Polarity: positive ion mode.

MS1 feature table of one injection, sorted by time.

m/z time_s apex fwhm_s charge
512.519 1044 6.1e1 7 -
716.706 1044 4.3e1 10 -
925.648 1044 4.2e1 4 -
718.559 1044 4.0e1 4 -
398.362 1044 3.4e1 5 -
467.426 1044 9.3e1 2 -
559.495 1044 8.7e1 5 -
609.514 1044 8.2e1 3 -
671.557 1044 8.0e1 4 -
721.581 1044 7.3e1 7 -
436.382 1044 6.9e1 4 -
788.635 1044 5.0e1 5 -
597.618 1044 4.2e1 11 -
642.560 1045 1.2e2 7 -
612.532 1045 1.1e2 6 -
904.702 1045 1.1e2 5 1
650.630 1045 1.1e2 5 -
623.525 1045 8.2e1 3 -
909.662 1045 8.1e1 6 1
674.657 1045 7.6e1 6 -
583.594 1045 5.8e1 5 -
354.285 1045 4.6e1 5 -
497.380 1045 4.6e1 4 -
584.605 1045 3.7e1 3 -
373.235 1045 3.6e1 4 -
494.458 1045 1.2e2 14 -
554.557 1045 1.1e2 22 -
698.600 1045 1.1e2 9 -
475.396 1045 1.1e2 48 -
525.505 1045 9.6e1 5 -
712.616 1045 9.0e1 9 -
624.538 1045 8.3e1 4 -
553.545 1045 7.9e1 4 -
502.423 1045 7.2e1 9 -
773.247 1045 6.1e1 11 -
774.249 1045 5.8e1 8 -
760.595 1045 5.1e1 4 -
743.601 1045 4.1e1 6 -
427.401 1045 3.9e1 4 -
644.607 1046 1.0e2 11 -
701.595 1046 1.0e2 6 -
479.431 1046 1.0e2 11 -
466.425 1046 1.0e2 8 -
568.475 1046 9.5e1 13 -
569.477 1046 9.4e1 17 -
641.552 1046 9.3e1 10 -
516.434 1046 9.3e1 5 -
554.561 1046 9.2e1 6 -
431.331 1046 6.5e1 8 -
422.366 1046 6.3e1 5 -
392.301 1046 4.3e1 7 -
584.491 1046 1.1e2 4 -
589.526 1046 1.1e2 7 -
651.600 1046 1.1e2 4 -
565.542 1046 9.2e1 3 -
746.577 1046 8.7e1 18 -
595.501 1046 8.3e1 9 -
417.319 1046 6.5e1 10 -
381.328 1046 5.9e1 6 -
472.381 1046 4.7e1 4 -
874.689 1046 4.5e1 3 -
492.441 1047 9.9e1 11 -
447.359 1047 9.2e1 7 -
504.444 1047 8.9e1 12 -
716.574 1047 7.7e1 8 -
681.563 1047 5.4e1 3 -
821.596 1047 1.1e2 7 -
703.563 1047 1.1e2 11 -
478.429 1047 9.8e1 11 -
726.627 1047 9.3e1 13 -
613.518 1047 9.1e1 4 -
429.315 1047 8.8e1 11 -
371.283 1047 8.3e1 10 -
439.398 1047 7.9e1 3 -
830.662 1047 5.9e1 5 -
420.348 1047 5.9e1 8 -
402.297 1047 5.2e1 5 -
146.981 1047 5.1e1 10 -
434.371 1047 4.7e1 5 -
758.577 1047 4.2e1 6 -
684.594 1048 1.2e2 5 -
510.488 1048 1.2e2 15 -
467.419 1048 1.1e2 6 -
491.428 1048 1.1e2 23 -
480.443 1048 9.9e1 4 -
541.442 1048 9.0e1 12 -
639.544 1048 7.9e1 7 -
539.529 1048 7.8e1 3 -
693.505 1048 7.2e1 5 -
462.398 1048 7.1e1 8 -
526.539 1048 7.0e1 9 -
688.675 1048 6.7e1 5 -
672.538 1048 6.6e1 6 -
471.365 1048 5.7e1 11 -
514.435 1048 5.4e1 5 -
479.421 1048 1.2e2 6 -
499.405 1048 1.0e2 10 -
599.517 1048 1.0e2 10 -
466.419 1048 9.2e1 11 -
407.334 1048 9.2e1 28 -
744.603 1048 7.7e1 8 -
690.683 1048 7.6e1 4 -
525.513 1048 7.6e1 6 -
822.609 1048 6.3e1 4 -
554.439 1048 4.8e1 3 -
569.587 1048 4.3e1 8 -
775.248 1048 3.6e1 4 -
549.512 1049 1.1e2 6 -
630.593 1049 9.9e1 4 -
545.476 1049 9.4e1 5 -
649.621 1049 9.3e1 4 -
397.342 1049 7.2e1 28 -
713.610 1049 6.8e1 6 -
409.355 1049 6.2e1 14 -
426.393 1049 5.7e1 4 -
630.479 1049 5.4e1 4 -
336.299 1049 5.2e1 4 -
605.570 1049 1.0e2 3 -
515.428 1049 8.2e1 12 -
544.469 1049 8.1e1 6 -
660.489 1049 7.5e1 5 -
581.584 1049 7.3e1 5 -
511.487 1049 6.9e1 8 -
486.392 1049 6.6e1 6 -
790.607 1049 6.0e1 26 -
795.568 1049 4.8e1 5 -
366.319 1050 1.1e2 7 -
533.476 1050 1.1e2 12 -
660.638 1050 8.6e1 3 -
476.408 1050 8.1e1 10 -
490.432 1050 7.4e1 10 -
582.495 1050 6.7e1 6 -
749.550 1050 5.9e1 7 -
677.678 1050 4.6e1 4 -
755.650 1050 4.1e1 4 -
349.292 1050 4.1e1 7 -
733.561 1050 1.1e2 12 -
688.207 1050 1.0e2 8 -
658.622 1050 8.9e1 4 -
674.659 1050 7.0e1 3 -
712.233 1050 3.7e1 2 -
574.524 1051 1.2e2 12 -
603.539 1051 1.1e2 8 -
596.608 1051 1.1e2 4 1
650.648 1051 1.1e2 12 -
589.547 1051 1.1e2 3 -
664.663 1051 9.7e1 9 -
501.409 1051 9.2e1 11 -
772.243 1051 8.3e1 16 -
704.692 1051 6.9e1 10 -
788.618 1051 5.7e1 10 -
368.307 1051 5.0e1 9 -
570.598 1051 3.4e1 7 -
519.457 1051 1.2e2 19 -
689.538 1051 1.1e2 7 -
518.458 1051 1.1e2 9 -
517.442 1051 1.0e2 4 -
530.443 1051 9.8e1 8 -
462.391 1051 6.9e1 3 -
764.541 1051 5.9e1 4 -
667.555 1051 5.0e1 5 -
355.289 1051 3.8e1 3 -
441.360 1052 1.2e2 5 -
703.551 1052 9.2e1 10 -
540.447 1052 9.0e1 4 -
453.411 1052 8.7e1 3 -
624.543 1052 6.9e1 6 -
732.587 1052 6.7e1 8 -
658.635 1052 6.4e1 7 -
582.477 1052 5.7e1 8 -
711.602 1052 5.7e1 3 -
702.216 1052 4.7e1 7 -
663.673 1052 4.5e1 8 -
406.336 1052 4.0e1 9 -
434.363 1052 4.0e1 3 -
791.588 1052 3.8e1 8 -
575.509 1052 1.1e2 3 -
629.537 1052 9.6e1 11 -
662.656 1052 9.5e1 2 -
659.532 1052 9.4e1 3 -
655.562 1052 8.5e1 4 -
525.503 1052 8.5e1 5 -
638.645 1052 8.3e1 3 -
671.581 1052 7.4e1 6 -
705.521 1052 7.4e1 5 -
581.486 1052 6.5e1 4 -
701.218 1052 6.2e1 7 -
647.623 1052 6.0e1 6 -
731.572 1052 6.0e1 4 -
336.291 1052 4.6e1 11 -
535.497 1053 1.1e2 7 -
598.521 1053 1.1e2 3 -
509.476 1053 1.1e2 5 -
670.589 1053 9.8e1 8 -
707.509 1053 6.1e1 8 -
426.400 1053 5.0e1 7 -
322.292 1053 4.5e1 5 -
773.241 1053 4.1e1 11 -
610.526 1053 1.0e2 4 -
630.589 1053 1.0e2 6 -
611.534 1053 9.8e1 6 -
726.648 1053 8.0e1 4 -
502.424 1053 7.3e1 11 -
595.484 1053 6.2e1 4 -
694.627 1053 5.0e1 4 -
860.672 1053 4.2e1 4 -
781.652 1053 3.1e1 4 -
543.455 1054 1.1e2 9 -
559.485 1054 1.1e2 15 -
582.593 1054 1.1e2 8 -
544.473 1054 9.7e1 7 -
610.627 1054 9.3e1 9 -
674.650 1054 9.3e1 3 -
678.675 1054 8.1e1 13 -
417.313 1054 7.8e1 10 -
672.530 1054 7.2e1 3 -
554.456 1054 5.4e1 4 -
462.404 1054 5.3e1 2 -
354.289 1054 5.1e1 14 -
500.419 1054 5.0e1 4 -
758.615 1054 4.3e1 5 -
331.211 1054 4.2e1 11 -
718.715 1054 4.1e1 4 -
453.406 1054 7.8e1 5 -
102.091 1054 7.1e1 19 -
710.619 1054 6.4e1 9 -
478.437 1055 1.1e2 4 -
616.474 1055 1.1e2 9 -
509.465 1055 1.1e2 3 -
591.550 1055 1.1e2 5 -
532.475 1055 1.0e2 13 -
583.491 1055 9.2e1 7 -
726.629 1055 8.9e1 4 -
512.512 1055 8.5e1 14 -
467.428 1055 7.7e1 7 -
744.589 1055 7.0e1 13 -
486.398 1055 6.3e1 4 -
711.612 1055 6.1e1 4 -
768.651 1055 5.2e1 4 -
651.664 1055 5.1e1 5 -
291.256 1055 4.3e1 4 -
639.654 1055 3.9e1 5 -
520.478 1055 1.2e2 16 -
662.645 1055 1.2e2 4 -
558.475 1055 1.1e2 10 -
654.578 1055 1.1e2 4 -
464.418 1055 9.9e1 9 -
581.578 1055 9.3e1 11 -
525.512 1055 7.8e1 4 -
448.386 1055 5.7e1 6 -
716.561 1055 5.2e1 3 -
799.672 1055 3.9e1 5 -
621.419 1055 3.9e1 5 -
479.434 1056 9.6e1 6 -
712.625 1056 8.6e1 6 -
703.562 1056 9.1e1 9 -
653.556 1056 7.6e1 5 -
764.552 1056 5.7e1 3 -
821.608 1056 4.1e1 4 -
182.193 1056 3.8e1 4 -
429.318 1057 1.1e2 7 -
599.523 1057 1.0e2 4 -
480.445 1057 9.4e1 5 -
515.421 1057 9.1e1 9 -
444.345 1057 5.3e1 6 -
663.656 1057 4.7e1 3 -
705.526 1057 7.5e1 8 -
338.339 1057 4.8e1 5 -
327.249 1057 3.8e1 8 -
555.572 1057 3.6e1 7 -
415.304 1058 1.1e2 46 -
533.367 1058 1.1e2 6 -
313.237 1058 1.0e2 11 -
489.411 1058 8.3e1 6 -
617.472 1058 8.3e1 4 -
371.274 1058 8.2e1 6 -
490.431 1058 7.1e1 3 -
436.387 1058 5.9e1 7 -
229.141 1058 5.8e1 21 -
359.239 1058 5.4e1 7 -
777.590 1058 5.7e1 7 -
301.163 1058 4.4e1 3 -
738.590 1058 4.3e1 5 -
461.284 1058 3.5e1 6 -
613.525 1059 1.0e2 12 -
509.473 1059 1.0e2 5 -
335.279 1059 8.5e1 3 -
577.395 1059 8.2e1 4 -
721.581 1059 7.3e1 7 -
647.627 1059 5.8e1 4 -
635.434 1059 5.6e1 5 -
413.272 1059 5.0e1 5 -
794.669 1059 5.0e1 5 -
259.152 1059 3.6e1 8 -
503.426 1059 9.7e1 3 -
635.630 1059 6.9e1 8 -
457.353 1059 5.6e1 3 -
674.517 1059 4.6e1 5 -
788.625 1059 4.3e1 6 -
636.641 1060 1.1e2 6 -
637.559 1060 1.0e2 6 -
626.557 1060 1.0e2 4 -
627.538 1060 9.7e1 2 -
478.432 1060 9.3e1 5 -
567.457 1060 6.7e1 4 -
700.221 1060 6.4e1 6 -
484.486 1060 4.9e1 7 -
760.585 1060 4.4e1 4 -
692.515 1060 4.1e1 5 -
518.463 1060 9.3e1 7 -
407.332 1060 9.2e1 7 -
643.554 1060 9.2e1 4 -
439.389 1060 8.4e1 4 -
394.341 1060 7.5e1 8 -
488.406 1060 7.3e1 5 -
774.244 1060 6.3e1 6 -
381.323 1060 5.7e1 10 -
145.988 1060 3.9e1 5 -
473.371 1061 1.2e2 25 -
702.560 1061 1.1e2 4 -
516.432 1061 8.3e1 6 -
497.462 1061 8.0e1 3 -
772.627 1061 6.5e1 8 -
697.586 1061 6.4e1 5 -
383.336 1061 5.6e1 8 -
662.650 1061 1.1e2 9 -
544.466 1061 1.0e2 5 -
712.615 1061 1.0e2 6 -
698.231 1061 9.9e1 6 -
480.438 1061 9.6e1 5 -
746.581 1061 8.9e1 10 -
690.688 1061 6.8e1 10 -
358.258 1061 4.3e1 5 -
403.305 1061 3.8e1 8 -
555.466 1062 9.9e1 4 -
670.591 1062 9.7e1 4 -
423.352 1062 8.6e1 7 -
668.586 1062 8.3e1 7 -
540.444 1062 7.9e1 8 -
685.214 1062 7.6e1 9 -
448.375 1062 6.8e1 5 -
666.673 1062 6.6e1 6 -
663.473 1062 6.5e1 6 -
754.644 1062 6.3e1 4 -
512.522 1062 6.1e1 16 -
649.652 1062 5.2e1 6 -
173.080 1062 3.4e1 6 -
577.544 1062 1.1e2 5 -
660.630 1062 1.0e2 17 -
645.528 1062 8.1e1 6 -
660.504 1062 6.0e1 3 -
420.348 1062 5.8e1 10 -
763.539 1062 4.8e1 5 -
625.647 1062 4.6e1 3 -
505.315 1062 3.6e1 5 -
610.620 1063 1.2e2 8 -
698.609 1063 1.2e2 6 -
466.417 1063 1.1e2 9 -
464.415 1063 1.0e2 6 -
411.357 1063 9.2e1 15 -
664.662 1063 9.1e1 7 -
417.315 1063 7.0e1 4 -
425.375 1063 6.8e1 7 -
716.569 1063 6.7e1 4 -
498.499 1063 6.3e1 9 -
623.528 1063 5.6e1 3 -
591.409 1063 5.4e1 10 -
429.319 1063 1.1e2 7 -
480.446 1063 1.0e2 3 -
728.609 1063 9.7e1 5 -
544.477 1063 9.1e1 5 -
511.482 1063 8.8e1 4 -
450.394 1063 8.4e1 8 -
497.470 1063 8.1e1 4 -
698.221 1063 7.6e1 6 -
436.380 1063 7.3e1 11 -
435.371 1063 6.6e1 5 -
547.385 1063 6.6e1 6 -
514.417 1063 6.4e1 6 -
584.604 1063 5.9e1 3 -
687.212 1063 4.8e1 5 -
706.721 1063 4.5e1 5 -
570.600 1063 3.7e1 4 -
656.570 1064 1.2e2 11 -
589.540 1064 9.8e1 5 -
643.546 1064 9.0e1 4 -
397.344 1064 8.8e1 11 -
497.479 1064 8.3e1 6 -
395.337 1064 7.9e1 52 -
678.684 1064 7.6e1 4 -
609.614 1064 7.5e1 5 -
483.464 1064 6.7e1 4 -
215.127 1064 6.0e1 21 -
291.255 1064 4.7e1 8 -
491.428 1064 1.1e2 8 -
624.636 1064 1.1e2 6 -
627.530 1064 1.1e2 5 -
504.437 1064 9.0e1 10 -
671.564 1064 7.7e1 5 -
652.672 1064 7.3e1 8 -
